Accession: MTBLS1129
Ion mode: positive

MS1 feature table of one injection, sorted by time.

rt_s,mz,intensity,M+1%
631,190.107,4.3e3,-
631,139.097,4.0e3,-
631,175.097,3.7e3,-
631,133.075,3.2e3,-
631,808.579,4.7e3,-
631,166.107,2.0e4,-
631,149.082,5.6e3,-
632,97.077,1.7e4,-
632,100.112,6.0e3,-
633,444.332,3.8e3,-
634,185.114,8.9e3,-
634,229.142,1.6e4,-
634,488.357,6.5e3,26
634,217.107,2.4e4,-
634,218.148,6.3e3,-
634,316.928,5.2e3,-
634,245.099,5.0e3,-
634,333.151,3.7e3,-
634,152.118,3.2e3,-
635,145.265,1.9e4,-
635,121.966,1.5e4,-
635,149.931,1.4e4,-
635,123.965,7.4e3,-
635,326.876,7.1e3,-
635,191.129,5.6e3,-
635,301.073,5.6e3,23
635,62.931,4.2e3,-
635,437.192,3.3e3,30
635,359.239,1.9e4,16
635,148.087,1.6e4,-
635,576.410,1.2e4,-
635,532.383,1.1e4,30
635,713.441,1.0e4,-
635,189.112,9.1e3,-
635,447.902,8.2e3,-
635,162.103,5.9e3,-
635,204.124,5.5e3,-
635,243.941,4.5e3,-
635,561.412,4.3e3,-
635,588.531,3.6e3,-
635,515.889,3.4e3,-
635,517.388,3.3e3,-
635,583.874,3.1e3,-
635,620.434,1.0e4,-
635,664.460,6.7e3,-
635,207.125,5.1e3,-
635,213.113,4.2e3,-
635,295.165,3.6e3,-
636,393.208,2.4e4,-
636,741.531,2.1e4,-
636,309.089,1.6e4,-
636,566.319,8.2e3,-
636,797.516,2.4e4,-
636,723.490,2.3e4,-
636,437.236,1.9e4,-
636,858.586,1.7e4,-
636,747.488,1.1e4,-
636,729.583,9.4e3,-
636,722.483,7.3e3,-
636,751.051,2.4e4,-
636,784.867,2.3e4,-
636,793.070,2.3e4,91
636,742.563,2.0e4,-
636,689.557,1.8e4,51
636,385.900,1.8e4,-
636,777.549,1.6e4,-
636,403.777,1.6e4,-
636,868.536,1.5e4,-
636,776.554,1.5e4,-
636,721.470,1.4e4,-
636,749.515,1.2e4,-
636,362.885,1.1e4,-
636,820.607,1.1e4,-
636,896.542,1.1e4,-
636,544.338,1.0e4,-
636,461.807,1.0e4,-
636,223.987,1.0e4,-
636,828.532,6.6e3,-
636,866.511,6.3e3,-
636,418.295,6.1e3,-
636,700.522,5.7e3,-
636,974.481,5.6e3,-
636,390.772,2.4e4,46
636,718.575,2.2e4,39
636,797.622,2.1e4,-
636,476.747,2.0e4,-
636,385.756,1.9e4,43
636,405.788,1.8e4,46
636,416.783,1.8e4,61
636,799.519,1.7e4,-
636,381.742,1.7e4,50
636,380.269,1.6e4,-
636,423.768,1.6e4,47
636,763.605,1.5e4,-
636,336.220,1.5e4,-
636,339.218,1.5e4,-
636,331.841,1.3e4,-
636,385.278,1.3e4,-
636,456.760,1.2e4,-
636,394.750,1.2e4,-
636,822.640,1.2e4,45
636,838.622,1.1e4,-
636,383.792,1.0e4,-
636,753.543,1.0e4,-
636,473.723,9.5e3,-
636,426.822,9.4e3,-
636,360.219,9.3e3,-
636,476.309,9.0e3,-
636,736.586,9.0e3,-
636,346.256,9.0e3,-
636,872.520,8.5e3,-
636,528.720,8.2e3,-
636,408.773,6.6e3,-
636,303.222,6.3e3,-
636,437.786,6.1e3,-
636,345.210,6.0e3,-
636,422.731,5.5e3,-
636,814.526,5.5e3,-
637,100.957,2.3e4,-
637,603.531,1.9e4,45
637,731.595,1.8e4,-
637,242.916,1.8e4,-
637,337.204,1.7e4,-
637,143.981,1.5e4,-
637,577.510,1.5e4,45
637,364.257,1.4e4,-
637,395.757,1.3e4,50
637,575.502,1.2e4,41
637,384.285,9.7e3,-
637,730.584,9.6e3,-
637,605.546,9.3e3,43
637,490.809,8.6e3,-
637,343.785,8.1e3,-
637,294.832,7.7e3,-
637,471.721,7.5e3,-
637,378.762,6.8e3,-
637,404.289,6.5e3,-
637,494.239,6.0e3,-
637,469.775,5.9e3,-
637,599.502,5.9e3,-
637,484.729,5.5e3,-
637,925.510,5.4e3,-
637,486.242,5.3e3,-
637,526.287,3.7e3,-
637,627.536,2.2e4,35
637,299.888,1.3e4,-
637,167.987,1.1e4,-
637,379.256,1.0e4,-
637,347.817,9.9e3,-
637,605.555,8.7e3,47
637,420.766,8.0e3,-
637,625.515,6.1e3,-
637,473.235,4.7e3,-
637,420.262,4.2e3,-
637,124.957,1.9e4,-
637,407.762,1.3e4,51
637,463.256,9.0e3,-
637,335.164,8.1e3,-
637,173.929,7.1e3,-
637,261.891,5.2e3,-
637,135.992,4.3e3,-
637,298.045,3.6e3,-
638,182.961,1.2e4,-
638,99.513,1.0e4,-
638,941.392,7.3e3,-
638,108.961,6.5e3,-
638,969.403,5.9e3,-
638,100.510,4.9e3,-
638,263.885,3.8e3,-
638,133.929,1.4e4,-
638,126.971,1.3e4,-
638,186.956,1.3e4,-
638,91.505,1.1e4,-
638,197.914,8.2e3,-
638,176.953,7.4e3,-
638,237.866,7.1e3,-
638,254.915,6.2e3,-
638,117.959,6.1e3,-
638,213.890,5.0e3,-
638,136.463,4.6e3,-
638,204.890,4.2e3,-
638,296.858,3.8e3,-
638,115.963,1.8e4,-
638,133.927,1.2e4,-
638,61.008,1.1e4,-
638,163.097,1.0e4,-
638,165.113,9.5e3,-
638,148.086,7.4e3,-
638,243.922,6.7e3,-
638,245.910,4.9e3,-
638,209.936,4.8e3,-
639,184.002,1.9e4,-
639,247.167,1.9e4,-
639,125.082,1.3e4,-
639,68.994,1.2e4,-
639,238.943,8.7e3,-
639,98.513,7.9e3,-
639,156.986,7.7e3,-
639,127.967,7.5e3,-
639,129.953,7.4e3,-
639,149.083,7.4e3,-
639,237.862,6.3e3,-
639,101.951,6.3e3,-
639,243.919,5.8e3,-
639,201.976,5.8e3,-
639,259.892,5.1e3,-
639,382.787,3.7e3,-
639,293.854,3.7e3,-
639,227.945,3.6e3,-
639,118.066,1.3e4,-
639,111.983,1.8e4,-
639,223.990,5.8e3,-
639,99.986,3.4e3,-
640,258.887,1.2e4,-
640,82.015,7.9e3,-
640,127.458,3.2e3,-
641,149.956,8.0e3,-
641,244.946,5.7e3,-
641,392.815,1.3e4,15
641,276.895,1.0e4,-
641,176.971,9.1e3,-
641,189.961,5.2e3,-
641,223.987,4.8e3,-
641,275.888,1.9e4,-
641,232.927,1.2e4,-
641,156.041,7.5e3,19
641,215.927,4.8e3,-
642,131.084,1.1e4,-
642,56.967,4.7e3,-
642,256.954,4.2e3,-
642,315.877,3.2e3,-
642,73.532,5.0e3,-
642,209.942,3.4e3,-
642,260.925,2.3e4,-
642,131.969,1.1e4,-
642,297.872,9.3e3,-
642,191.941,6.4e3,-
642,231.907,6.4e3,-
642,176.555,4.3e3,-
642,372.871,3.6e3,-
642,236.939,1.1e4,-
642,237.910,6.7e3,-
642,167.550,4.5e3,-
643,123.041,1.7e4,-
643,272.936,7.6e3,-
643,223.990,4.4e3,-
643,167.013,2.3e4,-
643,148.977,7.0e3,-
643,156.984,3.5e3,-
643,338.901,3.5e3,-
643,278.027,3.4e3,-
644,168.024,4.6e3,-
644,151.035,6.8e3,-
644,89.941,5.2e3,-
644,315.882,3.5e3,-
645,297.873,8.0e3,-
645,226.955,4.1e3,-
645,171.993,1.6e4,-
645,156.968,3.3e3,-
646,276.895,9.0e3,-
647,261.898,5.4e3,-
647,259.895,4.8e3,-
647,363.896,3.1e3,-
647,279.096,6.6e3,-
647,302.928,7.0e3,-
647,102.013,3.5e3,-
647,322.871,3.4e3,-
647,340.878,3.1e3,-
648,279.913,3.6e3,-
648,115.978,5.7e3,-
648,231.907,3.3e3,-
648,210.938,3.8e3,-
649,218.974,1.3e4,-
649,236.939,9.1e3,-
649,247.891,6.5e3,-
650,231.904,3.5e3,-
651,90.009,3.2e3,-
651,276.899,1.0e4,-
651,279.092,7.0e3,-
651,199.976,4.7e3,-
652,236.942,9.0e3,-
652,210.934,4.0e3,-
653,248.900,6.6e3,-
653,202.997,3.4e3,-
653,318.899,9.9e3,-
654,111.969,1.2e4,-
654,276.895,1.0e4,-
654,246.861,4.0e3,-
654,252.971,3.8e3,-
654,152.996,3.7e3,-
655,307.905,5.8e3,-
655,175.535,3.9e3,18
655,272.929,3.5e3,-
655,334.871,6.8e3,-
655,279.910,3.2e3,-
655,193.927,3.5e3,-
656,275.888,3.5e3,-
656,157.464,3.4e3,-
656,166.470,4.8e3,-
656,114.966,1.2e4,-
656,323.879,5.4e3,-
656,246.864,4.2e3,-
657,234.946,7.4e3,-
657,259.895,9.2e3,-
657,145.957,5.8e3,-
657,336.908,4.5e3,-
658,111.970,1.3e4,-
658,279.089,6.3e3,-
658,155.991,5.7e3,-
659,72.938,4.1e3,-
659,259.892,9.5e3,-
660,88.952,2.3e4,-
660,198.939,1.5e4,-
660,77.037,1.3e4,-
660,88.021,1.1e4,-
660,100.111,9.4e3,-
660,350.837,8.3e3,-
660,220.873,8.2e3,-
660,280.095,6.8e3,-
660,368.843,6.7e3,-
660,500.800,5.9e3,-
660,361.865,3.1e3,-
660,287.889,2.2e4,-
660,236.939,9.3e3,-
660,295.881,4.2e3,-
660,184.986,3.7e3,-
660,325.913,3.6e3,-
661,200.995,1.2e4,-
661,259.895,9.3e3,-
661,231.901,3.5e3,-
662,218.974,8.2e3,-
662,260.922,5.3e3,-
662,193.927,3.8e3,-
662,142.082,1.2e4,-
663,246.861,4.3e3,-
664,155.978,4.9e3,-
664,142.968,1.3e4,-
664,277.860,4.4e3,-
665,231.901,3.3e3,-
665,219.896,5.6e3,-
666,260.925,4.9e3,-
666,279.913,3.7e3,-
666,305.900,5.7e3,-
667,219.899,5.9e3,-
667,195.960,5.7e3,-
667,232.930,4.2e3,-
667,231.907,3.3e3,-
669,355.039,4.4e3,-
669,248.900,4.9e3,-
670,276.895,7.0e3,-
670,237.074,3.2e3,-
671,218.977,6.0e3,-
672,290.945,3.4e3,-
672,279.907,3.9e3,-
673,155.978,4.3e3,-
673,247.891,4.8e3,-
673,260.925,4.2e3,-
673,151.033,3.6e3,-
673,231.907,3.5e3,-
674,261.898,4.4e3,-
675,247.894,4.1e3,-
677,237.074,3.4e3,-
677,236.942,7.5e3,-
677,231.904,3.2e3,-
678,216.086,3.2e3,-
678,232.930,4.4e3,-
679,273.951,1.2e4,-
679,145.000,3.2e3,-
680,220.023,4.1e3,-
681,257.979,3.9e3,-
682,279.907,4.2e3,-
683,191.938,4.0e3,-
683,266.878,3.1e3,-
683,232.930,4.8e3,-
683,247.894,3.8e3,-
683,176.971,3.7e3,-
684,273.951,1.2e4,-
684,218.974,4.5e3,-
684,260.922,4.0e3,-
685,232.927,5.0e3,-
685,261.898,3.8e3,-
685,145.000,3.3e3,-
685,220.166,4.5e3,-
686,257.975,4.4e3,-
686,237.074,4.3e3,-
686,247.891,3.9e3,-
687,257.979,4.5e3,-
687,220.023,4.0e3,-
687,272.933,3.6e3,-
688,247.894,3.6e3,-
688,218.974,5.0e3,-
689,273.955,1.2e4,-
690,260.922,3.8e3,-
690,77.038,2.0e4,-
690,198.939,1.7e4,-
690,188.918,1.3e4,-
690,350.834,1.1e4,-
690,88.021,1.0e4,-
690,100.110,9.5e3,-
690,231.907,9.2e3,-
